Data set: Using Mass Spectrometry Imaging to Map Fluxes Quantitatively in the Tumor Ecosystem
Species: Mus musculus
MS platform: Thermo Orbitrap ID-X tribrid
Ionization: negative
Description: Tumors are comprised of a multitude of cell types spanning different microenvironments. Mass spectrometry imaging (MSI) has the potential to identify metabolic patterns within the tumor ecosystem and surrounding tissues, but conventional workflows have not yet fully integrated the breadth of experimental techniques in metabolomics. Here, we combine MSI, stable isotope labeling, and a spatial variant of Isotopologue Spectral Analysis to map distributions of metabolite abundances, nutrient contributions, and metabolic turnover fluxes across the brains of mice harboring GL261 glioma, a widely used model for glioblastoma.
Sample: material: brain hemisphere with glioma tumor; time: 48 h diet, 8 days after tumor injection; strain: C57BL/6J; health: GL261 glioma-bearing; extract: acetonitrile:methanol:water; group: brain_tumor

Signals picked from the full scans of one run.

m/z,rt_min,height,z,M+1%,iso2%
129.092,2.50,1.8e3,-,-,-
77.970,2.53,8.3e3,-,-,-
173.494,2.53,6.3e3,-,-,-
78.967,2.53,6.3e3,-,-,-
139.064,2.53,6.0e3,-,-,-
75.009,2.53,5.5e3,-,-,-
111.009,2.56,7.1e3,-,-,-
92.022,2.56,6.1e3,-,-,-
191.055,2.56,5.8e3,-,-,-
87.045,2.56,4.7e3,-,-,-
153.002,2.56,4.5e3,-,-,-
359.126,2.56,4.2e3,-,-,-
453.058,2.56,3.1e3,-,-,-
102.056,2.56,3.0e3,-,-,-
148.040,2.56,2.5e3,-,-,-
99.020,2.56,2.4e3,-,-,-
159.030,2.56,2.1e3,-,-,-
152.999,2.56,2.0e3,-,-,-
333.134,2.56,1.8e3,-,-,-
116.929,2.59,3.4e4,-,-,-
544.220,2.59,4.2e3,-,-,-
74.991,2.59,3.3e3,-,-,-
129.056,2.59,3.0e3,-,-,-
302.066,2.59,2.8e3,-,-,-
115.040,2.59,2.8e3,-,-,-
542.175,2.59,1.8e3,-,-,-
107.035,2.62,1.6e4,-,-,-
173.496,2.62,9.6e3,-,-,-
133.051,2.62,7.4e3,-,-,-
123.902,2.62,4.3e3,-,-,-
293.089,2.62,4.0e3,-,-,-
546.186,2.62,3.6e3,-,-,-
466.124,2.62,2.7e3,-,-,-
541.169,2.62,2.4e3,-,-,-
533.189,2.65,3.8e4,1,24,23
191.020,2.65,2.7e4,-,-,-
540.213,2.65,1.7e4,1,50,53
541.216,2.65,1.5e4,-,-,-
543.223,2.65,1.4e4,1,57,28
536.200,2.65,1.2e4,-,-,-
